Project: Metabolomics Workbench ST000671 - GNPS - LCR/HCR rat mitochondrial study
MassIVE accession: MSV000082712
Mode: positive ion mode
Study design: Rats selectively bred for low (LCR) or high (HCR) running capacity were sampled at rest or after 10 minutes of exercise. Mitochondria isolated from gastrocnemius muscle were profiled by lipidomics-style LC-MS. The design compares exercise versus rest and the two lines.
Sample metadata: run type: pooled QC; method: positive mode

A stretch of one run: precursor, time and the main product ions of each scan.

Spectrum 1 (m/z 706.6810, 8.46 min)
**strong (>25%)** 706.678
**medium (5-25%)** 59.065	409.321
**weak (<5%)** 630.621

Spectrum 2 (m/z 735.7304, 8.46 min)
**strong (>25%)** 735.732
**medium (5-25%)** 88.114	282.278	630.622	636.624	648.634	718.523
**weak (<5%)** 184.077	264.267	339.290	370.361	618.607	630.645

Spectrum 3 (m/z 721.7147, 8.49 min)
**strong (>25%)** 580.542	604.603	721.714
**medium (5-25%)** 236.237	321.213	369.354	370.356	451.230	622.615	661.511
**weak (<5%)** 59.063	161.133	175.146	184.078	217.201	257.234	264.264	282.286	299.209	323.218	574.603	622.593

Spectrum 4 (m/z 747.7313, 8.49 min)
**strong (>25%)** 370.357	630.619	648.631	747.738
**medium (5-25%)** 184.074	262.250	264.275	369.351	369.364	433.353	612.617	687.567	712.569
**weak (<5%)** 216.184	252.265	264.267	282.273	431.331	648.656

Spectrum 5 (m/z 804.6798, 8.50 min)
**strong (>25%)** 413.265	414.269	804.688
**medium (5-25%)** 100.113	369.356	621.478	745.493
**weak (<5%)** 146.978	184.075	259.243	301.141	302.152	376.184	505.388	621.489	719.554	744.503	744.590	745.458	787.628	787.662	802.003

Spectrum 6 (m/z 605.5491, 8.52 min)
**strong (>25%)** 605.547
**weak (<5%)** 236.231

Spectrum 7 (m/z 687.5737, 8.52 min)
**strong (>25%)** 369.354	687.572
**weak (<5%)** 189.163

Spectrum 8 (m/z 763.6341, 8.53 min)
**strong (>25%)** 59.064	184.074
**medium (5-25%)** 100.116	100.126	101.118	185.080

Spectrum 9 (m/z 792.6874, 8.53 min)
**strong (>25%)** 493.387	577.515	733.514	792.682
**medium (5-25%)** 88.115	184.077	607.565
**weak (<5%)** 88.110

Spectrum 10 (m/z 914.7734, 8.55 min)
**strong (>25%)** 914.761
**medium (5-25%)** 88.115
**weak (<5%)** 100.110	629.482	795.584	855.562	855.589	896.737

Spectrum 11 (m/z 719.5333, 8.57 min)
**strong (>25%)** 88.114

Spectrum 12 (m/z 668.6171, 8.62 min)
**strong (>25%)** 633.574	650.627	650.649
**medium (5-25%)** 264.266	265.257	282.272	282.285	368.396	632.628
**weak (<5%)** 283.286	300.287	318.286	318.301	620.644	633.604
